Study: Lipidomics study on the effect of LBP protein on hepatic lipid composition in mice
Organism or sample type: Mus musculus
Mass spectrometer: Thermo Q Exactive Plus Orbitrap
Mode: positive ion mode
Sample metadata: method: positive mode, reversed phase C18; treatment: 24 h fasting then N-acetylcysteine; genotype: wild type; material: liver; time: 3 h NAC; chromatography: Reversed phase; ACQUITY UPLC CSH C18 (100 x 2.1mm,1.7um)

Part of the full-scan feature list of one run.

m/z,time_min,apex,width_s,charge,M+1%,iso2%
385.2727,1.57,7.2e6,11,1,26,-
1051.5771,1.57,4.1e6,9,1,51,26
484.3834,1.57,2.8e6,11,1,36,-
544.3780,1.57,2.8e6,13,-,-,-
528.4095,1.57,2.0e6,11,-,-,-
1125.6265,1.57,1.0e6,6,-,-,-
1138.6804,1.57,9.6e5,8,-,-,-
279.1584,1.59,2.2e6,12,-,-,-
301.2309,1.59,1.5e6,14,-,-,-
1091.6044,1.59,9.5e5,12,-,-,-
314.3409,1.59,8.8e5,13,-,-,-
279.2310,1.59,8.2e5,14,-,-,-
554.3219,1.59,7.8e5,8,-,-,-
1069.6241,1.60,9.4e6,9,1,57,27
1109.6527,1.60,2.7e6,12,1,55,-
1085.6528,1.60,2.5e6,13,-,-,-
277.2154,1.60,1.0e6,13,-,-,-
1045.6243,1.62,1.2e7,10,1,57,23
494.3231,1.62,8.9e6,14,1,36,-
396.3311,1.62,2.8e6,9,-,-,-
360.9766,1.62,2.0e6,11,-,-,-
253.9785,1.62,1.5e6,7,-,-,-
527.2711,1.62,8.9e5,7,-,-,-
361.2726,1.64,6.1e6,12,1,29,-
1021.6234,1.64,5.6e6,11,1,79,21
358.9790,1.64,4.3e6,11,-,-,-
1027.5767,1.64,3.9e6,9,1,59,22
567.3239,1.64,3.7e6,23,-,-,-
440.3569,1.64,3.2e6,11,-,-,-
251.9804,1.64,2.0e6,11,-,-,-
301.2258,1.64,1.8e6,13,-,-,-
495.2564,1.64,1.7e6,12,-,-,-
1062.6566,1.64,1.4e6,15,-,-,-
520.1245,1.64,1.3e6,5,-,-,-
335.2780,1.64,1.2e6,10,-,-,-
544.1096,1.64,1.0e6,7,-,-,-
301.2155,1.64,9.3e5,17,-,-,-
520.5462,1.64,8.7e5,10,-,-,-
678.4782,1.64,7.1e5,11,-,-,-
403.2316,1.64,7.0e5,11,-,-,-
524.2736,1.66,1.7e6,13,-,-,-
1086.6555,1.66,1.4e6,18,-,-,-
1067.6055,1.66,1.3e6,11,-,-,-
560.2939,1.66,1.1e6,17,-,-,-
295.2259,1.66,1.0e6,17,-,-,-
352.3047,1.66,1.0e6,10,-,-,-
1101.6271,1.66,8.7e5,7,-,-,-
395.3259,1.66,7.4e5,11,-,-,-
1003.5773,1.68,2.6e6,10,1,56,-
339.2884,1.68,9.3e5,11,-,-,-
269.2104,1.68,6.6e5,17,-,-,-
303.2310,1.71,1.9e6,18,-,-,-
337.2726,1.71,1.8e6,12,-,-,-
452.2760,1.71,8.1e5,11,-,-,-
558.2942,1.72,1.2e7,17,1,27,-
424.3410,1.72,7.3e6,12,1,27,-
590.4251,1.72,1.2e6,12,-,-,-
444.3826,1.72,8.0e5,11,-,-,-
979.5763,1.72,7.4e5,8,-,-,-
571.3577,1.74,5.7e6,12,1,20,-
354.3356,1.74,2.5e6,11,-,-,-
1061.6536,1.74,1.8e6,17,-,-,-
997.6235,1.74,1.1e6,7,-,-,-
500.2740,1.74,8.2e5,11,-,-,-
324.3249,1.74,7.7e5,7,-,-,-
1043.6064,1.74,7.0e5,12,-,-,-
482.3231,1.77,4.9e6,11,1,26,-
285.2205,1.77,2.8e6,7,1,14,-
634.4520,1.77,1.1e6,11,-,-,-
502.3725,1.78,1.3e6,10,1,37,-
428.3514,1.78,1.3e6,10,1,42,-
462.4141,1.78,1.1e6,9,-,-,-
438.3569,1.78,6.4e5,9,-,-,-
461.2716,1.78,6.2e5,11,-,-,-
508.3389,1.80,1.8e6,12,1,34,-
529.3103,1.80,9.5e5,15,-,-,-
584.3114,1.80,9.2e5,9,-,-,-
418.3880,1.82,7.6e6,11,1,31,6
458.3466,1.82,8.0e5,9,1,36,-
776.5715,1.82,7.4e5,11,1,71,-
460.2682,1.84,1.8e6,13,-,-,-
441.3790,1.84,1.5e6,11,1,23,-
440.3706,1.84,8.9e5,9,-,-,-
396.3440,1.87,1.8e6,6,-,-,-
384.3938,1.87,1.4e6,13,-,-,-
732.5457,1.87,9.5e5,14,-,-,-
371.3259,1.89,1.9e6,12,1,26,-
644.4936,1.89,1.5e6,12,1,42,-
572.3697,1.91,8.5e6,11,1,31,8
400.3413,1.91,4.2e6,14,1,29,-
444.4036,1.91,2.5e6,12,1,32,-
342.3721,1.91,2.4e6,8,-,-,-
442.3670,1.91,2.1e6,10,1,36,-
600.4676,1.91,1.5e6,13,-,-,-
398.2611,1.91,1.5e6,8,1,25,-
688.5201,1.91,1.3e6,11,1,44,-
385.3414,1.91,1.2e6,15,-,-,-
284.3304,1.91,7.7e5,8,-,-,-
534.2944,1.93,9.9e6,21,1,27,9
519.3244,1.93,8.1e6,22,-,-,-
